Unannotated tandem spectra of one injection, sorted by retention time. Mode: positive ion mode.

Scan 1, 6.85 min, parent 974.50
Dominant (50-100%): 967.2083
Intermediate (15-50%): 206.9847, 479.1298, 495.1056, 511.0476, 737.0304, 749.2675, 799.1568, 833.1411, 951.2453, 952.3908, 954.5797, 956.0948, 957.8074, 958.3057, 959.4077, 959.9239, 960.6503, 961.2019, 961.3070, 962.2705, 967.3325, 967.5302, 967.8333, 968.1936, 971.6241, 972.5893, 972.6431

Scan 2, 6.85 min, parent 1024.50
Dominant (50-100%): 1003.1295, 1004.1585, 1005.7632, 1009.6704, 1014.1807
Intermediate (15-50%): 112.8943, 206.9831, 495.0859, 663.1015, 692.6505, 875.4003, 878.2773, 896.9282, 974.1746, 980.4834, 990.0182, 1000.9375, 1001.4037, 1006.6661, 1006.7557, 1006.9744, 1008.0332, 1009.1903, 1009.4415, 1011.1742, 1012.3683, 1014.3812, 1016.0485, 1016.2551, 1016.3676, 1017.9080, 1020.1719, 1020.4822, 1021.2075

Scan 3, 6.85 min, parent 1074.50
Dominant (50-100%): 206.9844, 633.2690, 769.3115, 1051.8470, 1054.5240, 1061.1335, 1064.4708, 1071.3800
Intermediate (15-50%): 112.8970, 487.8509, 511.0750, 617.2759, 641.1292, 910.3386, 946.7426, 1027.3239, 1055.6158, 1056.4235, 1056.7587, 1057.8469, 1058.0444, 1062.0538, 1062.2103, 1062.2981, 1062.5509, 1065.2594, 1067.9482, 1069.1603, 1071.2136, 1072.1151, 1072.6099

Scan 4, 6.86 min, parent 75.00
Dominant (50-100%): 59.0482
Intermediate (15-50%): 53.0008, 61.0383, 69.0430
Minor (0-15%): 55.0536, 60.0483, 60.0801, 71.0544, 72.0768

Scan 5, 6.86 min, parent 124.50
Dominant (50-100%): 58.0644, 114.0912, 118.0852
Intermediate (15-50%): 59.0478, 59.0698, 70.0639, 72.0796, 91.0524, 121.0268
Minor (0-15%): 55.0529, 57.0686, 61.0370, 65.0381, 67.0524, 69.0695, 73.0640, 77.0378, 79.0513, 80.0526, 81.0678, 83.0532, 84.9564, 86.0599, 86.0951, 89.0620, 92.0576, 93.0310, 96.0788, 103.0528, 109.0107, 109.0642, 111.0768, 115.0934, 116.0667, 120.0823, 122.0275

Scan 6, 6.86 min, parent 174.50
Dominant (50-100%): 110.0606, 135.0493, 149.0259, 152.0714, 162.1130
Intermediate (15-50%): 55.0544, 65.0393, 69.0716, 70.0661, 73.0659, 77.0388, 78.0348, 79.0556, 80.0524, 84.9618, 91.0547, 93.0594, 103.0407, 105.0704, 107.0446, 108.0461, 115.0551, 118.0657, 119.0738, 120.0832, 126.0956, 128.0629, 132.0812, 133.0644, 146.0597, 147.0313, 153.0675, 156.0427, 163.0396, 170.0981, 172.0910

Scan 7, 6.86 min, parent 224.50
Dominant (50-100%): 149.0219, 188.0688, 205.1566
Intermediate (15-50%): 69.0684, 77.0379, 85.0267, 89.0596, 91.0531, 93.0683, 103.0537, 111.1156, 118.0616, 120.0773, 121.0285, 121.0853, 133.0975, 136.0733, 144.0811, 146.0587, 149.0603, 159.0638, 161.1042, 165.0569, 175.0325, 177.0558, 177.1281, 185.0797, 189.0783, 199.1718, 206.1641, 207.1153, 209.1519, 217.1051, 219.1737, 220.1806, 222.1123

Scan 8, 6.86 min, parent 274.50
Dominant (50-100%): 149.0217
Minor (0-15%): 89.0590, 120.0789, 121.0263, 133.0848, 136.0692, 150.0249, 166.0853, 177.1103, 205.0838, 239.1487, 261.1199

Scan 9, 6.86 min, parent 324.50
Dominant (50-100%): 283.1756, 290.1859, 305.1603, 321.1335
Intermediate (15-50%): 133.0843, 140.0167, 166.0323, 175.0329, 191.0069, 197.9261, 208.0433, 265.1410, 271.0755, 284.1778, 291.1934, 297.1523, 301.1497, 302.1712, 308.2012, 313.0898, 315.1302, 317.1383
Minor (0-15%): 89.0591, 149.0122, 225.0674, 227.1117, 253.0977, 273.1247, 281.1862, 295.0799, 306.1667, 309.2045, 311.1272, 320.1547, 322.1411, 322.1789

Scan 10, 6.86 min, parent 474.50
Dominant (50-100%): 221.0820, 341.0185, 429.0889, 445.1190, 461.2753
Intermediate (15-50%): 73.0463, 147.0644, 175.0339, 191.0103, 206.9828, 207.0291, 222.0870, 281.0505, 295.1019, 324.9868, 342.0167, 343.0141, 369.1187, 370.1250, 376.2257, 430.0904, 431.0767, 446.1223, 447.1185, 457.2782, 459.2664, 460.1697, 462.2751, 463.2911, 464.2215, 465.2897, 467.1757
Minor (0-15%): 409.1936, 463.1877, 464.2928, 470.1213

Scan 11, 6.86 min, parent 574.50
Dominant (50-100%): 559.2513, 561.2679
Intermediate (15-50%): 505.3017, 555.3148, 556.2872, 557.2971, 559.3027, 560.2651, 562.2793, 563.2643, 572.3518
Minor (0-15%): 191.0012, 206.9817, 237.1333, 317.1783, 320.1620, 409.2185, 417.2132, 418.2174, 426.2426, 488.2900, 503.2839, 514.2593, 519.3176, 521.3068, 534.3305, 543.2522, 551.2389, 552.3035, 553.2797, 554.3245, 558.2906, 558.8143, 560.3091, 563.0788, 565.2389

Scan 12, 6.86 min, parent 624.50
Dominant (50-100%): 355.0692, 610.1880, 611.1855, 616.3726
Intermediate (15-50%): 221.0829, 281.0488, 356.0706, 531.3199, 611.2685, 612.1803, 612.2668, 613.1951, 617.2961, 617.3825, 618.3601
Minor (0-15%): 191.0094, 206.9834, 266.9946, 357.0695, 361.2011, 446.2693, 479.1245, 572.3372, 594.2543, 598.3643, 600.3888, 604.3829, 606.3582, 607.3605, 610.3353, 612.3507, 614.1727, 614.2767, 614.3504, 615.3616, 619.3633

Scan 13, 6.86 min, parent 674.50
Dominant (50-100%): 654.3383, 656.3564, 672.3394
Intermediate (15-50%): 206.9830, 429.0923, 527.2767, 545.2938, 616.3781, 653.3184, 655.3439, 657.3522, 658.3723, 659.4064, 662.3666, 669.3393, 670.3315
Minor (0-15%): 112.8958, 191.0078, 221.0833, 295.1037, 341.0198, 342.0199, 430.0861, 515.2992, 596.3239, 617.2679, 617.3665, 630.3605, 638.3525, 645.3982, 651.2203, 651.3263, 652.3442, 655.3034, 657.2831, 660.3121

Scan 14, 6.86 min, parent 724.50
Dominant (50-100%): 206.9819, 559.3007, 617.2728, 710.2783, 713.2987, 714.3325, 719.3822, 720.3938
Intermediate (15-50%): 114.8911, 191.0057, 416.9869, 511.0699, 546.2929, 549.2775, 565.2575, 581.2314, 586.5207, 611.2737, 612.2773, 652.2709, 663.3640, 701.2869, 702.3450, 705.3643, 706.3690, 708.2332, 711.3465, 712.2316, 715.4125, 722.3862

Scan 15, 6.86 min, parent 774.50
Dominant (50-100%): 206.9839, 753.4142, 758.2278, 760.2296, 764.4426
Intermediate (15-50%): 191.0059, 495.1012, 626.8155, 633.2752, 679.3632, 755.2441, 755.3844, 756.4923, 757.3564, 759.2218, 759.3583, 763.2152, 763.3569, 764.2254, 765.2160, 765.4195, 765.4758, 766.0620, 766.4194, 768.4392, 769.3389, 769.3945, 770.4399, 770.5326, 771.4656
Minor (0-15%): 114.8937, 511.0749, 755.4528, 761.2128, 767.4463, 770.2108

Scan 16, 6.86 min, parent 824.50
Dominant (50-100%): 206.9845, 602.2123, 801.4482, 814.4982, 815.1712, 817.5117, 818.4284
Intermediate (15-50%): 191.0079, 208.9774, 479.1209, 495.0974, 496.0932, 496.5903, 507.0329, 536.5631, 540.1215, 554.5394, 595.2330, 653.3390, 654.3356, 656.3493, 657.0942, 657.3591, 663.1287, 714.4675, 763.3127, 802.0840, 804.9022, 806.3820, 808.4175, 809.0905, 809.4631, 813.4800, 815.0908

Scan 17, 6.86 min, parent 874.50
Dominant (50-100%): 206.9840, 852.4302, 854.4582, 861.5331, 862.2587, 866.4858, 868.3848, 871.4202
Intermediate (15-50%): 511.0756, 617.2915, 690.4315, 758.3618, 766.3826, 824.3296, 834.4810, 850.4641, 851.4721, 853.2037, 853.4595, 853.5379, 855.4492, 856.4780, 857.3815, 864.2946, 866.3967, 868.5607, 869.4047, 869.5209, 870.4043, 870.8715, 871.3536, 872.5638

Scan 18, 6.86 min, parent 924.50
Dominant (50-100%): 206.9786, 906.2465, 908.2625, 908.5142
Intermediate (15-50%): 434.9548, 479.1212, 490.9230, 496.5714, 546.6924, 584.2860, 644.7833, 658.7937, 763.3401, 831.8355, 858.3223, 863.3358, 889.4309, 900.4870, 902.1519, 904.7978, 907.0970, 907.2419, 911.8076, 911.8929, 912.7972, 913.4202, 915.8663, 918.4164, 920.3005, 920.5833, 922.3752, 922.9929
Minor (0-15%): 647.1199

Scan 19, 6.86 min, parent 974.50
Dominant (50-100%): 206.9822, 495.0910, 951.2434, 957.5042, 963.1935, 966.8405, 967.1829
Intermediate (15-50%): 191.0087, 479.1160, 642.1611, 858.1940, 915.3290, 952.6660, 953.6888, 956.9668, 958.4031, 958.5635, 961.1917, 961.3958, 962.1945, 963.2593, 964.0439, 967.5234, 967.8713, 969.2073, 970.8040, 972.3578
Minor (0-15%): 112.8954, 114.8939, 804.9983, 816.1757, 818.8245, 959.0142, 969.7307, 972.5719

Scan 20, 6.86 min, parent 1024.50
Dominant (50-100%): 206.9821, 793.1580, 972.2433, 1004.9972, 1006.0956, 1007.1282, 1008.1781, 1008.3508, 1014.3141, 1020.4808, 1022.8732
Intermediate (15-50%): 112.8951, 511.0699, 891.6771, 938.7626, 994.1000, 1000.8258, 1001.9819, 1003.7450, 1006.2798, 1006.4473, 1009.4350, 1009.7926, 1010.8404, 1012.4395, 1014.5300, 1016.3841, 1016.5019, 1018.4922, 1018.5643, 1019.9846, 1020.1224, 1021.6721, 1022.1235, 1022.3029, 1022.5073

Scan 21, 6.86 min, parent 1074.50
Dominant (50-100%): 206.9818, 1052.0706, 1053.3765, 1054.1558, 1059.0859, 1060.3473, 1063.4105, 1063.9957, 1064.5206, 1066.3743
Intermediate (15-50%): 112.8951, 631.1825, 657.2360, 744.3913, 1043.1938, 1052.9457, 1054.7979, 1054.9216, 1055.6418, 1058.1854, 1058.3337, 1058.5621, 1060.8331, 1061.2379, 1062.4988, 1063.7605, 1064.2488, 1064.7878, 1066.1570, 1068.6978, 1070.0570, 1070.6139, 1072.8767

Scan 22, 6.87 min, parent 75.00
Dominant (50-100%): 59.0495
Intermediate (15-50%): 61.0346, 69.0439
Minor (0-15%): 53.0016, 53.0385, 58.0305, 60.0433, 60.0828, 65.0413

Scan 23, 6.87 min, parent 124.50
Dominant (50-100%): 58.0649, 114.0917, 118.0855
Intermediate (15-50%): 59.0495, 70.0651, 121.0317
Minor (0-15%): 51.0226, 55.0538, 57.0709, 59.0713, 60.0507, 61.0387, 65.0372, 69.0712, 72.0818, 73.0676, 77.0373, 78.0373, 79.0535, 80.0515, 84.0461, 86.0954, 91.0548, 92.0466, 96.0831, 97.0683, 108.0816, 109.0106, 111.0874, 115.0577, 115.0948, 116.0767, 117.0659, 119.0876, 120.0787, 122.0967

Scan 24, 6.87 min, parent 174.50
Dominant (50-100%): 149.0248, 152.0704, 162.1151
Intermediate (15-50%): 65.0387, 70.0651, 72.0802, 77.0388, 78.0338, 91.0553, 92.0523, 95.0574, 103.0493, 105.0681, 108.0458, 110.0604, 117.0681, 118.0683, 120.0822, 125.0919, 128.0609, 133.0634, 135.0452, 143.0756, 143.1166, 144.0751, 145.0589, 146.0641, 153.0776, 154.0788, 159.0617, 161.1036, 163.0412, 163.1247, 168.0937, 169.0881, 170.0937

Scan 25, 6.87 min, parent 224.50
Dominant (50-100%): 146.0565, 149.0223, 188.0684, 205.1577, 220.1803
Intermediate (15-50%): 85.0280, 93.0698, 118.0636, 120.0784, 129.0702, 136.0740, 140.9994, 147.0792, 158.0260, 159.0638, 165.0530, 175.0347, 177.0560, 177.1281, 185.0795, 203.0567, 206.1611, 207.1098, 208.1225, 209.1547, 214.0906, 217.1022, 219.1726
Minor (0-15%): 79.0549, 121.0655, 130.0678, 135.1176, 145.1009, 191.0060, 207.0307, 221.1332

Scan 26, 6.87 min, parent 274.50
Dominant (50-100%): 149.0237
Minor (0-15%): 89.0599, 116.1062, 120.0816, 121.0295, 133.0863, 136.0693, 150.0274, 166.0859, 175.0350, 177.1136, 205.0890, 206.9845, 237.1590, 255.1727, 258.1158, 262.1284

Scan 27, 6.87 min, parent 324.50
Dominant (50-100%): 283.1786, 290.1882, 308.2036, 321.1360
Intermediate (15-50%): 133.0849, 166.0326, 175.0344, 191.0099, 197.9287, 208.0417, 284.1817, 291.1931, 297.1566, 305.1631, 306.1738, 309.1932, 311.1439, 313.0856, 315.1367, 317.1227, 322.1397
Minor (0-15%): 89.0600, 140.0164, 225.0752, 239.1445, 247.1454, 255.1087, 265.1361, 274.1071, 298.1229, 301.1422, 303.1427, 305.0611, 319.1283, 320.2041, 321.1821

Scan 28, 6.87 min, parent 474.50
Dominant (50-100%): 191.0088, 221.0849, 341.0180, 429.0907, 445.1169, 461.2792
Intermediate (15-50%): 147.0629, 175.0336, 206.9846, 207.0327, 281.0503, 295.1040, 342.0233, 343.0214, 369.1214, 371.1225, 371.2233, 430.0969, 431.0846, 443.2712, 446.1235, 447.1213, 451.2025, 459.1643, 459.2609, 461.1621, 462.1515, 462.2740, 463.2858, 464.2278
Minor (0-15%): 223.0810, 296.1075, 326.9904, 359.0395, 370.1190, 407.1610

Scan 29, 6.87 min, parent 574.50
Dominant (50-100%): 556.2947, 559.2610, 561.2714
Intermediate (15-50%): 206.9812, 417.2157, 426.2484, 505.3096, 555.2963, 557.2998, 559.3166, 560.2625, 562.2674, 563.2665, 565.2619, 572.3390
Minor (0-15%): 191.0104, 237.1322, 320.1636, 401.0054, 418.2156, 488.2888, 521.3038, 527.2773, 543.2676, 553.0646, 558.1064, 558.2969, 560.3309, 565.3375, 566.3004, 568.3351, 569.1736, 570.3340, 571.2967, 571.4876, 572.2868

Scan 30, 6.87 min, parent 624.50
Dominant (50-100%): 355.0711, 610.1849, 611.2650, 616.3710
Intermediate (15-50%): 191.0098, 206.9833, 356.0757, 531.3159, 606.3571, 611.1918, 612.1979, 612.2776, 614.1921, 614.3656, 617.3795, 618.3677
Minor (0-15%): 221.0849, 267.0019, 281.0516, 357.0676, 358.0760, 446.2658, 479.1297, 595.2503, 599.3801, 600.3432, 602.3442, 605.2352, 606.3002, 607.1861, 612.3569, 613.1840, 613.3365, 614.3181, 615.3373, 617.2778

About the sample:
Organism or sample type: Homo sapiens
MS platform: TripleTOF 5600+
Material: serum
Clinical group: NASH without carcinoma
Method: SWATH positive mode
Project: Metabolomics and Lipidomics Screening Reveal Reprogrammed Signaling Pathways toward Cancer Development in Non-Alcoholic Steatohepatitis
